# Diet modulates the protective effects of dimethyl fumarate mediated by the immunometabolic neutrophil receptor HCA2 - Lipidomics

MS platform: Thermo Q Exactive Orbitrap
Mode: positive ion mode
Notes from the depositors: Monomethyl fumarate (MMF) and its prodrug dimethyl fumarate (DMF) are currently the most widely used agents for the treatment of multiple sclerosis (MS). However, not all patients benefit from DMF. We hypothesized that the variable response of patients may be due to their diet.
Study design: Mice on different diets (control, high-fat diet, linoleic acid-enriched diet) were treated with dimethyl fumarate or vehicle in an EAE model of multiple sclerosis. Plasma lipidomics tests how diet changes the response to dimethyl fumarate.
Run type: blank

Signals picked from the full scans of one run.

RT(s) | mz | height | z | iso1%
494 | 332.331 | 6.9e3 | - | -
495 | 1009.806 | 7.0e3 | - | -
498 | 914.828 | 8.1e3 | - | -
498 | 1198.765 | 7.4e3 | - | -
499 | 1192.802 | 9.4e3 | - | -
499 | 1222.851 | 9.1e3 | 1 | 54
499 | 894.187 | 8.8e3 | 1 | 90
499 | 1214.736 | 7.6e3 | - | -
499 | 473.433 | 7.2e3 | - | -
501 | 693.108 | 7.8e3 | - | -
503 | 694.834 | 8.6e3 | - | -
503 | 747.080 | 8.1e3 | - | -
505 | 864.268 | 1.9e4 | - | -
505 | 865.269 | 1.7e4 | 1 | 79
505 | 986.803 | 7.0e3 | - | -
505 | 804.832 | 6.9e3 | - | -
506 | 549.413 | 9.5e3 | - | -
512 | 806.570 | 1.8e4 | 1 | 65
512 | 429.332 | 9.0e3 | - | -
515 | 1042.805 | 9.6e3 | - | -
515 | 451.451 | 8.3e3 | - | -
515 | 873.833 | 7.0e3 | - | -
515 | 643.835 | 6.8e3 | - | -
516 | 963.252 | 1.5e4 | 1 | 85
516 | 1041.315 | 1.4e4 | 1 | 97
516 | 1040.314 | 1.4e4 | - | -
516 | 1049.767 | 9.3e3 | - | -
516 | 948.813 | 9.1e3 | - | -
516 | 1141.795 | 8.0e3 | - | -
516 | 884.817 | 7.9e3 | - | -
516 | 686.203 | 7.7e3 | - | -
516 | 1019.837 | 7.4e3 | - | -
516 | 954.827 | 7.2e3 | - | -
516 | 1060.805 | 7.0e3 | - | -
516 | 1030.819 | 6.9e3 | - | -
518 | 1026.321 | 1.8e4 | 1 | 83
518 | 1032.776 | 8.1e3 | - | -
520 | 776.838 | 7.0e3 | - | -
525 | 407.009 | 1.0e4 | - | -
526 | 834.220 | 2.2e4 | - | -
